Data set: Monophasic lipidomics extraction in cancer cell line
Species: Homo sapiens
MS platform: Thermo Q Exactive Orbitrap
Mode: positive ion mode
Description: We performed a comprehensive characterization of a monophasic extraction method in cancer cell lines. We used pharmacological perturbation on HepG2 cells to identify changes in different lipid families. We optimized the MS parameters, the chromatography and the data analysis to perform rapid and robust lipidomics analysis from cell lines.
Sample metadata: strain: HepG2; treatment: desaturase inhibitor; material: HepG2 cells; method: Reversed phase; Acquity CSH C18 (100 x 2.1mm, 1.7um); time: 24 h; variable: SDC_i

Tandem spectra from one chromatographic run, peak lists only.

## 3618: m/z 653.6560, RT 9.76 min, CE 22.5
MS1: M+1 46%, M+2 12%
[88.1121, 100]

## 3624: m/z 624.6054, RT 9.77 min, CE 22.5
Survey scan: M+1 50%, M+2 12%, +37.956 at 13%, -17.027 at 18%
[88.1120, 4], [59.0607, 100]

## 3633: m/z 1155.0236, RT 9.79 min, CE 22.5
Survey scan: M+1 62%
[589.5462, 21], [588.5324, 100]

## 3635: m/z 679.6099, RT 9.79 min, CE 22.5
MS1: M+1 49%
[114.0662, 100], [88.1121, 11]

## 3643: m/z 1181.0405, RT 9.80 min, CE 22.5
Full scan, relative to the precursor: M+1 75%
[615.4951, 32], [588.5318, 100]

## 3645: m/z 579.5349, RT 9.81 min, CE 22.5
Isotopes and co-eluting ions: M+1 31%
[579.5344, 100], [352.8440, 9], [319.3180, 10], [121.9324, 9], [121.8603, 9], [109.1011, 9], [95.0857, 18], [69.0700, 8], [57.0702, 8]

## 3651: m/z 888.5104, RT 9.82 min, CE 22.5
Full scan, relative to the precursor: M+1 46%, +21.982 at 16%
[790.5337, 100]

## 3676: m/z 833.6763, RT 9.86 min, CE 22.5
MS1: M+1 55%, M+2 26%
[605.5510, 100], [184.0733, 22], [88.1121, 31]

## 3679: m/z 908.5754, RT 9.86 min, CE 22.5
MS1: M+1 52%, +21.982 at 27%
[810.5981, 100], [751.5244, 47], [627.5300, 53], [605.5500, 11], [527.3966, 10], [443.9189, 10], [312.3184, 9], [233.7798, 10], [146.9822, 16], [110.1208, 8]

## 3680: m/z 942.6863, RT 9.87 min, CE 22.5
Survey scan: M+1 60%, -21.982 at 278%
[942.6827, 100], [899.6454, 3], [866.9991, 3], [590.7483, 3], [441.6862, 3], [229.2061, 3], [184.0737, 18], [81.0811, 3]

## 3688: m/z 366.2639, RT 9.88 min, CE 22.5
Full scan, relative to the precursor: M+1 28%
[91.2362, 5], [88.1121, 100]

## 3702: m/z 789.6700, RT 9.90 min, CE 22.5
[185.0768, 13], [184.0733, 100]

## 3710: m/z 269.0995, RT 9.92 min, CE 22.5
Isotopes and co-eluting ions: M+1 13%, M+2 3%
[269.0992, 100], [200.2277, 2], [184.1360, 2], [173.8669, 2], [149.0237, 7], [116.1427, 6], [109.0642, 1], [59.0111, 1]

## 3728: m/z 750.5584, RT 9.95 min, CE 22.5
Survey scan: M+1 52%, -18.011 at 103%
[88.1121, 100]

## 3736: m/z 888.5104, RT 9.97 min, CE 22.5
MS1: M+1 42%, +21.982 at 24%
[790.5314, 100], [495.1337, 4], [468.8684, 4], [348.7526, 4], [61.9803, 4]

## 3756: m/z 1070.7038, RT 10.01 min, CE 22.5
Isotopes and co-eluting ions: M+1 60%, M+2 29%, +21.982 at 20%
[972.7241, 22], [834.7606, 8], [791.3524, 6], [725.5062, 6], [648.6277, 77], [632.6393, 8], [630.6191, 100], [618.6208, 20], [384.3827, 8], [299.0352, 6], [286.0656, 6], [264.2686, 92], [252.2688, 13], [179.7856, 5], [173.8000, 5], [148.0991, 5]

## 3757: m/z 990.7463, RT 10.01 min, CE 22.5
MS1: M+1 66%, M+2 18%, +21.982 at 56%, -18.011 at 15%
[972.7391, 7], [920.7707, 6], [798.8831, 7], [666.6381, 8], [648.6277, 100], [630.6186, 79], [618.6212, 24], [548.6633, 6], [438.0080, 5], [282.2790, 12], [264.2685, 86], [252.2697, 8], [213.2249, 7], [82.9334, 5], [81.0943, 5]

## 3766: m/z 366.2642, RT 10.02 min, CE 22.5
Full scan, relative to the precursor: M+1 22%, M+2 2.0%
[88.1121, 100]

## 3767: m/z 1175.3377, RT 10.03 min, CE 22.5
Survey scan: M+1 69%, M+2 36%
[880.7404, 100], [589.3494, 86], [409.3637, 86], [385.4000, 97], [139.1605, 78], [131.0708, 70]

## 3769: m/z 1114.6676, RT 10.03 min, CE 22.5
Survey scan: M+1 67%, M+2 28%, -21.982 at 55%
[1114.6681, 100], [1039.3594, 4], [913.8303, 3], [451.2174, 3], [359.7549, 3], [145.1288, 3], [123.8537, 4], [103.9745, 3]

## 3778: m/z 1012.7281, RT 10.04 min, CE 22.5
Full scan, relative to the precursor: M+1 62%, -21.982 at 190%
[1012.7264, 100], [816.5450, 6], [507.3903, 3], [417.8069, 3], [405.1328, 2], [150.1298, 2]

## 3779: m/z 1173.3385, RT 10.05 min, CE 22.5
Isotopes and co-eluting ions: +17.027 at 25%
[1144.8777, 100], [191.1427, 86], [148.1451, 77], [121.0700, 76]

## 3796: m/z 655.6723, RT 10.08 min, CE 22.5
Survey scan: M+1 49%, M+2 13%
[88.1121, 100]

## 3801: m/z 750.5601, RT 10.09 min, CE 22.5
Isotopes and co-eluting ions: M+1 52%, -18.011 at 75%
[185.0771, 4], [184.0734, 25], [88.1121, 100]

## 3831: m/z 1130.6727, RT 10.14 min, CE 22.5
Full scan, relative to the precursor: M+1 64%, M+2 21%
[1010.7112, 100]

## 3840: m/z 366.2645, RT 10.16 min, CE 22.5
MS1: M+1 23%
[88.1121, 100]

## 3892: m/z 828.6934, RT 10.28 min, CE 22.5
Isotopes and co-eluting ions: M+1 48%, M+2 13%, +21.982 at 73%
[725.8951, 5], [693.5402, 5], [666.6353, 31], [648.6290, 100], [573.8012, 5], [534.7575, 4], [371.8537, 5], [318.3026, 7], [300.2902, 16], [282.2794, 9], [264.2682, 6], [184.0731, 75]

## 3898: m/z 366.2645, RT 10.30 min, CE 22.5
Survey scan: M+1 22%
[88.1121, 100]

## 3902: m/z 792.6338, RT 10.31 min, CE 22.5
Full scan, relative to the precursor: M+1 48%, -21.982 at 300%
[792.6334, 100], [658.0841, 3], [589.3796, 2], [553.4684, 3], [550.8273, 2], [276.0548, 2], [265.9754, 2], [238.2768, 3], [184.0737, 4], [162.7957, 2], [155.0661, 3], [130.9129, 2], [88.1122, 5], [88.0706, 4]

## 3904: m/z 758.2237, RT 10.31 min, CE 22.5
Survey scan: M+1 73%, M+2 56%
[503.1077, 26], [429.0890, 25], [415.0367, 27], [359.0281, 46], [355.0708, 28], [344.9756, 4], [299.0615, 100], [281.0516, 13], [239.0951, 22], [225.0427, 17], [221.0847, 9], [184.0729, 24], [167.0550, 21], [149.0449, 14], [88.1122, 5], [73.0468, 5]

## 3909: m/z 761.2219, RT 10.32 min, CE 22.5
[620.5685, 9], [619.5664, 17], [431.0861, 4], [418.0363, 4], [417.0343, 4], [416.0366, 5], [361.0280, 6], [360.0295, 5], [359.0302, 4], [356.0705, 4], [302.0617, 5], [301.0604, 9], [300.0613, 10], [299.0617, 16], [239.0954, 4], [185.0769, 5], [184.0733, 100], [167.0558, 5], [149.0450, 4]

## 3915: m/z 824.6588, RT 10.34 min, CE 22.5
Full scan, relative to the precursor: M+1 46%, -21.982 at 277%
[824.6595, 100], [683.5944, 22], [540.0549, 4], [435.8911, 3], [327.6507, 4], [230.9006, 4], [184.0734, 13], [97.9255, 3]

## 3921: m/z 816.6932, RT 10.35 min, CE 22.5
[186.0777, 5], [185.0768, 9], [184.0733, 100]

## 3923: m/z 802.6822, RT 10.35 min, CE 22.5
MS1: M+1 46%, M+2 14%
[640.6218, 17], [622.6136, 45], [282.2796, 5], [185.0769, 16], [184.0734, 100]

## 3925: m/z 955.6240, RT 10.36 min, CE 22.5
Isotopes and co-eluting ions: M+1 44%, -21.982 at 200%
[835.6649, 100], [776.5902, 92], [652.6018, 40], [563.8874, 5], [407.8159, 4], [305.9398, 5], [264.2689, 9], [213.9371, 4], [86.0964, 9]

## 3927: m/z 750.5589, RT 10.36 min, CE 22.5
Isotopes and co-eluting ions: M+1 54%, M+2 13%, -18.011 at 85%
[102.1279, 4], [88.1121, 100]

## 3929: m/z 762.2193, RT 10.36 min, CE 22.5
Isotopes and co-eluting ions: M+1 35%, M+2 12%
[301.0595, 19], [300.0631, 9], [299.0618, 12], [185.0773, 11], [184.0734, 100]

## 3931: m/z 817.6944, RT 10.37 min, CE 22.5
[185.0768, 14], [184.0733, 100]

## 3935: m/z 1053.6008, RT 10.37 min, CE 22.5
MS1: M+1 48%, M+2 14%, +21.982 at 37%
[836.6780, 4], [835.6660, 100], [776.5934, 37], [652.5994, 17], [86.0966, 4]

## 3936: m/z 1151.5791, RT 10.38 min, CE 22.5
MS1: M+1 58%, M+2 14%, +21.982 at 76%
[968.0629, 5], [955.6052, 18], [836.6647, 6], [835.6660, 100], [776.5974, 31], [733.2019, 5], [428.4464, 5], [400.8593, 5], [166.8388, 4]

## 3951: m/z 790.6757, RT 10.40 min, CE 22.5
[184.0733, 100]

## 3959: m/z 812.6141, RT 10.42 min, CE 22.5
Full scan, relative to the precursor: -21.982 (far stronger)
[812.6169, 7], [753.5410, 5], [629.5364, 5], [184.0733, 100], [146.9820, 7]

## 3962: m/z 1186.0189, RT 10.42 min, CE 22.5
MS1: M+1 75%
[617.5114, 100], [591.4960, 36]

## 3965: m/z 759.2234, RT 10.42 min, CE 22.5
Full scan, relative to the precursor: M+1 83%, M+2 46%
[638.5720, 5], [551.5732, 5], [504.1060, 5], [429.0861, 8], [416.0365, 10], [359.0280, 11], [355.0708, 5], [300.0617, 21], [299.0613, 33], [266.2600, 6], [184.0733, 100], [105.8826, 4]

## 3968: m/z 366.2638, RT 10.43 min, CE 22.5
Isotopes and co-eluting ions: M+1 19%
[88.1121, 100]

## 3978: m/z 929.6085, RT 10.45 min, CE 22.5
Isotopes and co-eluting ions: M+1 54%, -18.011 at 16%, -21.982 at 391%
[901.7018, 5], [809.6507, 100], [750.5770, 67], [626.5825, 28], [589.4763, 5], [509.9547, 6], [264.2686, 18], [262.9079, 6], [184.0735, 7], [164.9319, 6], [138.8331, 4], [94.0328, 5], [90.9178, 4], [86.0963, 7]

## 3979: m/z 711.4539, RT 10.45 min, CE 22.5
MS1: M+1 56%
[591.4965, 8], [142.9481, 100]

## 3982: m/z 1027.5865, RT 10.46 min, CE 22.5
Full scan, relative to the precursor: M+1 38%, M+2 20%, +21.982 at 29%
[809.6495, 100], [758.3521, 7], [750.5747, 73], [749.1688, 8], [626.5828, 13], [470.0540, 8], [408.3998, 7], [230.0846, 6], [153.1176, 6], [102.0272, 6], [96.9055, 7], [85.8775, 6]

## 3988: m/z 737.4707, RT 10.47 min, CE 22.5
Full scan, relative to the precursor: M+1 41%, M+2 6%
[617.5087, 8], [142.9482, 100]

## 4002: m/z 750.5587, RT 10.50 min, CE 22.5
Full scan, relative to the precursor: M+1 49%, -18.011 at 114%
[88.1121, 100]

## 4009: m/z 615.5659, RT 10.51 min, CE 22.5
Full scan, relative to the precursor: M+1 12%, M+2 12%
[580.5282, 100], [579.5212, 11], [578.5234, 4], [342.2985, 23], [341.2957, 37], [340.2926, 37], [339.2892, 16], [316.2831, 14], [315.2794, 48], [314.2768, 47], [313.2737, 16], [240.2410, 4]
